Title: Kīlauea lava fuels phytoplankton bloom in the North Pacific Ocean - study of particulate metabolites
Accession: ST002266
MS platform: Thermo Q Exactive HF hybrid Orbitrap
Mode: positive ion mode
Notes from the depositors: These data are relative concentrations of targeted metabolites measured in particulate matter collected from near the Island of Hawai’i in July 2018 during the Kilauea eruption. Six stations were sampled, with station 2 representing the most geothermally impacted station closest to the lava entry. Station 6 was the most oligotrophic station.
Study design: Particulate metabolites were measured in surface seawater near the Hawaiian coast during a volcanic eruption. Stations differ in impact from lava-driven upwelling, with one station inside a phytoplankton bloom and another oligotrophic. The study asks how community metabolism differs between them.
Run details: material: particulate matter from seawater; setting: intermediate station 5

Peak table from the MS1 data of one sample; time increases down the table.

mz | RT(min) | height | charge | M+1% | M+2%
102.042 | 10.14 | 6.2e4 | - | - | -
288.939 | 10.14 | 6.1e4 | - | - | -
122.558 | 10.15 | 3.7e4 | - | - | -
198.017 | 10.16 | 4.0e4 | - | - | -
342.192 | 10.17 | 4.0e4 | - | - | -
131.035 | 10.17 | 4.1e4 | - | - | -
111.021 | 10.19 | 4.9e5 | - | - | -
258.279 | 10.19 | 2.2e5 | 1 | 20 | -
102.026 | 10.21 | 4.4e4 | - | - | -
183.988 | 10.21 | 3.9e4 | - | - | -
103.038 | 10.23 | 1.0e5 | - | - | -
111.538 | 10.23 | 5.1e4 | - | - | -
99.014 | 10.23 | 3.4e4 | - | - | -
222.603 | 10.24 | 5.9e4 | - | - | -
95.050 | 10.24 | 1.3e5 | - | - | -
131.035 | 10.24 | 3.5e4 | - | - | -
165.055 | 10.25 | 1.0e5 | - | - | -
119.049 | 10.25 | 4.2e4 | - | - | -
221.117 | 10.25 | 3.2e5 | 1 | 16 | -
147.044 | 10.25 | 1.7e5 | 1 | 11 | -
188.563 | 10.25 | 1.5e5 | - | - | -
259.169 | 10.25 | 8.1e4 | - | - | -
219.607 | 10.25 | 7.0e4 | - | - | -
240.120 | 10.25 | 5.5e4 | - | - | -
203.107 | 10.25 | 4.8e4 | - | - | -
122.558 | 10.25 | 3.8e4 | - | - | -
156.991 | 10.26 | 1.7e5 | - | - | -
258.243 | 10.27 | 5.2e4 | - | - | -
169.009 | 10.28 | 6.0e4 | - | - | -
102.043 | 10.28 | 4.9e4 | - | - | -
200.991 | 10.28 | 3.5e4 | - | - | -
399.251 | 10.29 | 8.7e4 | 1 | 25 | -
131.035 | 10.30 | 4.8e4 | - | - | -
102.092 | 10.30 | 1.0e5 | - | - | -
305.268 | 10.32 | 5.2e4 | - | - | -
322.295 | 10.32 | 4.9e4 | - | - | -
327.250 | 10.32 | 3.8e4 | - | - | -
94.546 | 10.33 | 1.6e5 | - | - | -
169.009 | 10.33 | 6.1e4 | - | - | -
129.555 | 10.33 | 8.3e4 | - | - | -
261.242 | 10.33 | 5.2e4 | - | - | -
156.991 | 10.34 | 1.6e5 | - | - | -
209.077 | 10.34 | 8.3e4 | - | - | -
188.563 | 10.35 | 1.7e5 | - | - | -
95.050 | 10.35 | 1.4e5 | - | - | -
125.038 | 10.35 | 9.9e4 | - | - | -
183.988 | 10.35 | 3.5e4 | - | - | -
163.075 | 10.36 | 8.3e4 | - | - | -
156.991 | 10.36 | 1.8e5 | - | - | -
102.092 | 10.36 | 9.8e4 | - | - | -
124.544 | 10.37 | 4.3e5 | - | - | -
223.012 | 10.37 | 4.1e4 | - | - | -
317.940 | 10.38 | 6.1e4 | - | - | -
183.988 | 10.38 | 3.8e4 | - | - | -
122.536 | 10.38 | 3.7e4 | - | - | -
102.026 | 10.39 | 5.1e4 | - | - | -
94.546 | 10.39 | 1.8e5 | - | - | -
293.175 | 10.39 | 1.1e5 | 1 | 26 | -
340.815 | 10.39 | 5.2e4 | - | - | -
163.001 | 10.40 | 3.7e4 | - | - | -
123.545 | 10.40 | 1.3e5 | - | - | -
271.227 | 10.41 | 9.7e4 | 1 | 18 | -
103.956 | 10.42 | 2.2e5 | - | - | -
102.092 | 10.43 | 8.2e4 | - | - | -
222.602 | 10.43 | 6.0e4 | - | - | -
272.258 | 10.43 | 3.5e4 | - | - | -
95.050 | 10.43 | 1.3e5 | - | - | -
111.021 | 10.44 | 5.2e5 | - | - | -
199.988 | 10.44 | 5.2e5 | - | - | -
209.077 | 10.44 | 7.9e4 | - | - | -
207.018 | 10.44 | 3.8e4 | - | - | -
307.911 | 10.44 | 1.1e5 | - | - | -
183.988 | 10.44 | 3.4e4 | - | - | -
123.041 | 10.45 | 6.5e5 | 1 | 13 | -
94.546 | 10.45 | 1.6e5 | - | - | -
219.174 | 10.45 | 5.7e4 | - | - | -
111.021 | 10.47 | 5.0e5 | - | - | -
249.185 | 10.47 | 2.9e5 | 1 | 18 | -
278.910 | 10.47 | 9.9e4 | - | - | -
95.050 | 10.49 | 1.3e5 | - | - | -
156.991 | 10.50 | 1.9e5 | - | - | -
242.284 | 10.50 | 1.6e5 | 1 | 19 | -
102.092 | 10.50 | 8.3e4 | - | - | -
319.937 | 10.50 | 4.4e4 | - | - | -
235.169 | 10.50 | 6.8e5 | 1 | 16 | -
321.242 | 10.50 | 5.5e4 | - | - | -
188.563 | 10.52 | 1.7e5 | - | - | -
102.042 | 10.52 | 5.1e4 | - | - | -
102.043 | 10.52 | 4.3e4 | - | - | -
94.546 | 10.53 | 1.6e5 | - | - | -
181.048 | 10.53 | 1.5e5 | - | - | -
95.086 | 10.53 | 3.6e4 | - | - | -
419.808 | 10.53 | 3.4e4 | - | - | -
95.050 | 10.54 | 1.3e5 | - | - | -
102.092 | 10.54 | 8.8e4 | - | - | -
325.880 | 10.55 | 9.0e4 | - | - | -
111.021 | 10.56 | 5.8e5 | - | - | -
131.035 | 10.56 | 4.4e4 | - | - | -
209.077 | 10.57 | 8.7e4 | - | - | -
327.078 | 10.57 | 4.1e5 | 1 | 18 | -
326.197 | 10.57 | 9.7e4 | - | - | -
103.956 | 10.58 | 2.2e5 | - | - | -
183.988 | 10.58 | 3.6e4 | - | - | -
188.563 | 10.60 | 1.3e5 | - | - | -
111.021 | 10.62 | 4.9e5 | - | - | -
169.009 | 10.62 | 5.7e4 | - | - | -
321.242 | 10.62 | 5.1e4 | - | - | -
102.043 | 10.62 | 4.9e4 | - | - | -
181.048 | 10.62 | 1.6e5 | - | - | -
299.306 | 10.62 | 5.8e4 | - | - | -
188.563 | 10.63 | 1.6e5 | - | - | -
199.988 | 10.63 | 4.8e5 | - | - | -
102.092 | 10.63 | 9.4e4 | - | - | -
209.077 | 10.64 | 8.2e4 | - | - | -
111.538 | 10.64 | 4.8e4 | - | - | -
239.200 | 10.64 | 3.6e4 | - | - | -
276.913 | 10.64 | 1.5e5 | - | - | -
196.550 | 10.64 | 4.4e4 | - | - | -
274.090 | 10.64 | 3.6e4 | - | - | -
188.563 | 10.65 | 1.5e5 | - | - | -
124.041 | 10.66 | 7.9e4 | - | - | -
218.157 | 10.66 | 3.5e4 | - | - | -
111.522 | 10.66 | 5.3e4 | - | - | -
131.035 | 10.66 | 4.4e4 | - | - | -
188.563 | 10.67 | 1.5e5 | - | - | -
337.857 | 10.67 | 3.8e4 | - | - | -
190.058 | 10.67 | 3.9e4 | - | - | -
95.050 | 10.68 | 1.3e5 | - | - | -
183.988 | 10.68 | 3.6e4 | - | - | -
365.136 | 10.68 | 2.0e5 | 1 | 25 | -
388.212 | 10.68 | 8.3e4 | 1 | 30 | -
131.035 | 10.68 | 5.0e4 | - | - | -
163.075 | 10.69 | 5.2e5 | 1 | 11 | -
343.154 | 10.69 | 2.2e5 | 1 | 23 | -
360.180 | 10.69 | 1.4e5 | 1 | 23 | -
222.603 | 10.69 | 6.0e4 | - | - | -
111.020 | 10.69 | 4.6e5 | - | - | -
105.034 | 10.69 | 8.0e4 | - | - | -
99.014 | 10.70 | 3.9e4 | - | - | -
102.092 | 10.71 | 8.6e4 | - | - | -
102.026 | 10.71 | 5.0e4 | - | - | -
277.180 | 10.72 | 8.6e4 | - | - | -
156.991 | 10.73 | 1.6e5 | - | - | -
279.159 | 10.73 | 3.2e5 | 1 | 17 | -
209.077 | 10.73 | 8.0e4 | - | - | -
301.141 | 10.73 | 4.3e4 | - | - | -
95.050 | 10.74 | 1.4e5 | - | - | -
169.009 | 10.74 | 4.7e4 | - | - | -
205.086 | 10.74 | 4.0e4 | - | - | -
188.563 | 10.74 | 1.7e5 | - | - | -
101.071 | 10.74 | 1.4e5 | - | - | -
131.035 | 10.74 | 4.1e4 | - | - | -
103.956 | 10.75 | 2.3e5 | - | - | -
222.604 | 10.75 | 4.9e4 | - | - | -
102.092 | 10.75 | 9.6e4 | - | - | -
475.297 | 10.75 | 8.5e4 | 1 | 34 | -
200.991 | 10.75 | 3.6e4 | - | - | -
169.009 | 10.76 | 5.1e4 | - | - | -
319.284 | 10.76 | 3.6e4 | - | - | -
188.563 | 10.77 | 1.6e5 | - | - | -
124.041 | 10.77 | 7.6e4 | - | - | -
113.518 | 10.77 | 3.6e4 | - | - | -
275.258 | 10.78 | 7.4e4 | - | - | -
111.021 | 10.78 | 5.7e5 | - | - | -
130.533 | 10.78 | 3.9e5 | - | - | -
214.986 | 10.78 | 6.2e4 | - | - | -
123.041 | 10.79 | 6.1e5 | - | - | -
156.991 | 10.79 | 2.0e5 | - | - | -
211.988 | 10.79 | 7.9e4 | - | - | -
102.042 | 10.79 | 5.0e4 | - | - | -
131.035 | 10.79 | 3.8e4 | - | - | -
311.905 | 10.82 | 4.5e4 | - | - | -
188.563 | 10.82 | 1.6e5 | - | - | -
111.021 | 10.83 | 3.8e5 | - | - | -
210.058 | 10.83 | 1.7e5 | - | - | -
95.050 | 10.84 | 1.1e5 | - | - | -
102.092 | 10.84 | 9.1e4 | - | - | -
167.548 | 10.84 | 4.3e4 | - | - | -
209.077 | 10.85 | 7.9e4 | - | - | -
220.079 | 10.85 | 3.5e4 | - | - | -
94.546 | 10.85 | 1.8e5 | - | - | -
188.563 | 10.86 | 1.4e5 | - | - | -
95.050 | 10.86 | 1.2e5 | - | - | -
102.092 | 10.87 | 8.1e4 | - | - | -
389.112 | 10.88 | 3.6e4 | - | - | -
209.077 | 10.88 | 8.4e4 | - | - | -
123.041 | 10.90 | 5.8e5 | - | - | -
111.522 | 10.90 | 3.8e4 | - | - | -
222.603 | 10.90 | 5.4e4 | - | - | -
188.563 | 10.91 | 1.3e5 | - | - | -
228.232 | 10.92 | 8.0e4 | - | - | -
209.077 | 10.92 | 7.1e4 | - | - | -
102.042 | 10.92 | 4.7e4 | - | - | -
256.263 | 10.92 | 3.8e4 | - | - | -
232.170 | 10.93 | 7.0e4 | - | - | -
222.604 | 10.94 | 4.9e4 | - | - | -
111.522 | 10.95 | 4.4e4 | - | - | -
217.075 | 10.95 | 3.9e4 | - | - | -
397.096 | 10.96 | 5.9e4 | - | - | -
91.055 | 10.96 | 6.7e5 | 1 | 7 | -
358.201 | 10.96 | 2.6e5 | 1 | 27 | -
335.125 | 10.96 | 2.4e5 | 1 | 24 | -
190.050 | 10.96 | 2.4e5 | 1 | 13 | -
205.086 | 10.96 | 2.0e5 | 1 | 13 | -
156.991 | 10.96 | 1.2e5 | - | - | -
124.041 | 10.96 | 8.1e4 | - | - | -
343.097 | 10.96 | 5.6e4 | - | - | -
121.029 | 10.96 | 5.2e4 | - | - | -
330.170 | 10.96 | 4.2e4 | - | - | -
351.099 | 10.96 | 3.9e4 | - | - | -
111.538 | 10.97 | 4.5e4 | - | - | -
326.840 | 10.98 | 1.1e5 | - | - | -
90.526 | 10.98 | 3.4e5 | - | - | -
95.050 | 10.98 | 1.2e5 | - | - | -
330.337 | 10.98 | 9.2e4 | 1 | 18 | -
334.872 | 10.98 | 4.3e4 | - | - | -
102.092 | 10.99 | 9.0e4 | - | - | -
394.353 | 10.99 | 4.0e4 | - | - | -
377.326 | 10.99 | 3.8e4 | - | - | -
111.021 | 11.00 | 3.9e5 | - | - | -
209.077 | 11.00 | 7.5e4 | - | - | -
350.327 | 11.00 | 4.2e4 | - | - | -
355.282 | 11.00 | 6.2e4 | - | - | -
519.220 | 11.00 | 6.2e4 | - | - | -
105.045 | 11.01 | 9.3e4 | - | - | -
554.256 | 11.01 | 4.8e4 | - | - | -
111.522 | 11.01 | 4.2e4 | - | - | -
94.546 | 11.02 | 1.6e5 | - | - | -
167.548 | 11.02 | 6.6e4 | - | - | -
222.602 | 11.02 | 5.5e4 | - | - | -
95.050 | 11.03 | 1.2e5 | - | - | -
111.021 | 11.04 | 3.8e5 | - | - | -
199.988 | 11.04 | 4.6e5 | - | - | -
188.563 | 11.04 | 1.5e5 | - | - | -
111.538 | 11.04 | 4.8e4 | - | - | -
111.522 | 11.04 | 4.0e4 | - | - | -
102.092 | 11.05 | 9.8e4 | - | - | -
222.604 | 11.05 | 4.6e4 | - | - | -
330.337 | 11.06 | 1.5e5 | - | - | -
209.077 | 11.06 | 6.3e4 | - | - | -
188.563 | 11.06 | 1.4e5 | - | - | -
124.041 | 11.07 | 8.1e4 | - | - | -
331.340 | 11.07 | 3.7e4 | - | - | -
123.041 | 11.09 | 6.0e5 | - | - | -
131.035 | 11.09 | 4.3e4 | - | - | -
95.050 | 11.11 | 1.2e5 | - | - | -
122.558 | 11.11 | 3.5e4 | - | - | -
156.991 | 11.11 | 1.1e5 | - | - | -
222.603 | 11.11 | 5.3e4 | - | - | -
156.991 | 11.15 | 1.1e5 | - | - | -
324.843 | 11.15 | 8.9e4 | - | - | -
102.092 | 11.16 | 8.6e4 | - | - | -
199.988 | 11.17 | 4.3e5 | - | - | -
111.021 | 11.17 | 3.8e5 | - | - | -
111.538 | 11.17 | 4.4e4 | - | - | -
131.035 | 11.17 | 3.7e4 | - | - | -
95.050 | 11.19 | 1.0e5 | - | - | -
342.812 | 11.19 | 6.0e4 | - | - | -
156.991 | 11.20 | 1.3e5 | - | - | -
188.563 | 11.21 | 1.3e5 | - | - | -
199.988 | 11.23 | 4.0e5 | - | - | -
197.020 | 11.24 | 5.1e4 | - | - | -
123.041 | 11.25 | 5.7e5 | 1 | 15 | -
299.258 | 11.25 | 6.9e4 | - | - | -
94.547 | 11.25 | 1.4e5 | - | - | -
102.043 | 11.25 | 4.9e4 | - | - | -
111.522 | 11.26 | 4.2e4 | - | - | -
111.021 | 11.27 | 3.7e5 | - | - | -
102.026 | 11.28 | 4.9e4 | - | - | -
188.563 | 11.28 | 1.4e5 | - | - | -
102.092 | 11.28 | 9.3e4 | - | - | -
129.040 | 11.30 | 5.4e4 | - | - | -
131.035 | 11.30 | 3.7e4 | - | - | -
156.991 | 11.30 | 1.2e5 | - | - | -
122.558 | 11.30 | 3.8e4 | - | - | -
188.563 | 11.31 | 1.8e5 | - | - | -
94.546 | 11.31 | 1.6e5 | - | - | -
102.092 | 11.31 | 1.0e5 | - | - | -
452.395 | 11.31 | 4.5e4 | - | - | -
199.988 | 11.32 | 3.9e5 | 1 | 6 | -
95.050 | 11.32 | 1.2e5 | - | - | -
111.021 | 11.33 | 3.5e5 | - | - | -
111.541 | 11.33 | 2.7e5 | - | - | -
111.522 | 11.34 | 3.6e4 | - | - | -
209.077 | 11.35 | 8.9e4 | - | - | -
103.956 | 11.36 | 2.3e5 | - | - | -
281.295 | 11.37 | 3.6e4 | - | - | -
408.368 | 11.37 | 9.6e4 | - | - | -
391.342 | 11.37 | 8.9e4 | - | - | -
222.603 | 11.37 | 5.5e4 | - | - | -
413.324 | 11.37 | 4.5e4 | - | - | -
199.988 | 11.38 | 4.0e5 | - | - | -
369.298 | 11.38 | 7.2e4 | - | - | -
364.342 | 11.38 | 7.2e4 | - | - | -
111.020 | 11.39 | 3.6e5 | - | - | -
156.991 | 11.39 | 1.3e5 | - | - | -
131.035 | 11.39 | 3.5e4 | - | - | -
328.837 | 11.42 | 5.9e4 | - | - | -
102.042 | 11.42 | 4.9e4 | - | - | -
197.020 | 11.43 | 5.4e4 | - | - | -
327.337 | 11.43 | 3.5e4 | - | - | -
199.988 | 11.44 | 4.3e5 | - | - | -
111.538 | 11.44 | 4.6e4 | - | - | -
94.546 | 11.44 | 1.6e5 | - | - | -
222.602 | 11.44 | 5.3e4 | - | - | -
111.021 | 11.46 | 3.9e5 | - | - | -
188.563 | 11.46 | 1.4e5 | - | - | -
369.125 | 11.47 | 3.9e4 | - | - | -
124.041 | 11.47 | 6.8e4 | - | - | -
157.028 | 11.48 | 1.6e5 | - | - | -
309.908 | 11.48 | 1.1e5 | - | - | -
111.538 | 11.48 | 3.6e4 | - | - | -
115.557 | 11.48 | 3.6e4 | - | - | -
95.050 | 11.49 | 1.1e5 | - | - | -
331.284 | 11.51 | 1.6e5 | 1 | 20 | -
226.146 | 11.51 | 9.2e4 | 2 | 27 | -
304.300 | 11.51 | 3.6e4 | - | - | -
246.659 | 11.51 | 2.0e5 | 2 | 23 | -
313.274 | 11.51 | 8.8e4 | 1 | 21 | -
415.237 | 11.51 | 5.8e4 | - | - | -
102.092 | 11.52 | 9.4e4 | - | - | -
91.030 | 11.52 | 1.2e5 | - | - | -
124.041 | 11.53 | 7.3e4 | - | - | -
195.032 | 11.53 | 5.0e4 | - | - | -
218.157 | 11.53 | 3.9e4 | - | - | -
449.384 | 11.54 | 5.0e4 | - | - | -
111.021 | 11.56 | 3.8e5 | - | - | -
131.035 | 11.56 | 3.8e4 | - | - | -
188.563 | 11.56 | 1.2e5 | - | - | -
222.603 | 11.57 | 5.2e4 | - | - | -
94.546 | 11.58 | 1.6e5 | - | - | -
111.538 | 11.61 | 3.9e4 | - | - | -
324.326 | 11.64 | 5.0e4 | - | - | -
131.035 | 11.64 | 4.1e4 | - | - | -
199.988 | 11.65 | 4.6e5 | - | - | -
111.021 | 11.65 | 4.4e5 | - | - | -
94.546 | 11.67 | 1.8e5 | - | - | -
188.563 | 11.68 | 1.7e5 | - | - | -
95.050 | 11.68 | 1.0e5 | - | - | -
140.143 | 11.69 | 3.8e4 | - | - | -
103.034 | 11.69 | 3.6e4 | - | - | -
167.548 | 11.69 | 6.9e4 | - | - | -
222.602 | 11.69 | 5.6e4 | - | - | -
111.538 | 11.69 | 3.9e4 | - | - | -
188.563 | 11.70 | 1.9e5 | - | - | -
111.522 | 11.70 | 4.3e4 | - | - | -
256.263 | 11.71 | 3.2e5 | 1 | 17 | -
209.077 | 11.71 | 1.0e5 | - | - | -
102.092 | 11.71 | 9.1e4 | - | - | -
336.869 | 11.71 | 4.0e4 | - | - | -
190.058 | 11.71 | 3.5e4 | - | - | -
187.126 | 11.71 | 6.0e4 | - | - | -
128.107 | 11.71 | 4.2e4 | - | - | -
222.603 | 11.72 | 5.7e4 | - | - | -
197.020 | 11.72 | 5.3e4 | - | - | -
284.295 | 11.72 | 3.8e4 | - | - | -
218.157 | 11.72 | 3.4e4 | - | - | -
199.988 | 11.73 | 3.6e5 | - | - | -
156.991 | 11.73 | 1.1e5 | - | - | -
95.050 | 11.74 | 1.2e5 | - | - | -
102.092 | 11.74 | 9.8e4 | - | - | -
448.291 | 11.74 | 4.5e4 | - | - | -
124.041 | 11.74 | 6.8e4 | - | - | -
111.538 | 11.75 | 3.7e4 | - | - | -
199.988 | 11.75 | 3.5e5 | - | - | -
524.452 | 11.77 | 4.0e4 | - | - | -
95.050 | 11.78 | 1.2e5 | - | - | -
251.047 | 11.78 | 7.5e4 | - | - | -
504.310 | 11.78 | 6.5e4 | 1 | 31 | -
507.426 | 11.78 | 5.5e4 | 1 | 42 | -
459.253 | 11.78 | 4.9e4 | - | - | -
111.538 | 11.78 | 3.9e4 | - | - | -
103.956 | 11.78 | 2.4e5 | - | - | -
441.242 | 11.78 | 2.0e5 | - | - | -
222.602 | 11.78 | 5.2e4 | - | - | -
131.035 | 11.78 | 3.5e4 | - | - | -
476.279 | 11.79 | 3.4e5 | 1 | 21 | 9
481.235 | 11.79 | 7.4e4 | - | - | -
442.245 | 11.80 | 4.5e4 | - | - | -
214.986 | 11.80 | 5.8e4 | - | - | -
160.030 | 11.80 | 3.4e4 | - | - | -
111.021 | 11.82 | 3.5e5 | - | - | -
102.042 | 11.82 | 4.4e4 | - | - | -
111.538 | 11.82 | 3.6e4 | - | - | -
95.050 | 11.82 | 1.1e5 | - | - | -
202.003 | 11.83 | 6.4e4 | - | - | -
156.991 | 11.83 | 1.3e5 | - | - | -
124.041 | 11.83 | 6.3e4 | - | - | -
199.988 | 11.84 | 3.7e5 | - | - | -
201.011 | 11.84 | 5.7e4 | - | - | -
111.538 | 11.84 | 4.3e4 | - | - | -
102.092 | 11.85 | 9.4e4 | - | - | -
131.035 | 11.85 | 4.0e4 | - | - | -
222.603 | 11.86 | 5.3e4 | - | - | -
157.987 | 11.86 | 3.8e4 | - | - | -
358.368 | 11.87 | 7.8e4 | 1 | 21 | -
394.827 | 11.88 | 4.4e4 | - | - | -
328.321 | 11.89 | 4.7e4 | - | - | -
111.522 | 11.89 | 3.7e4 | - | - | -
171.138 | 11.90 | 3.7e5 | 1 | 11 | -
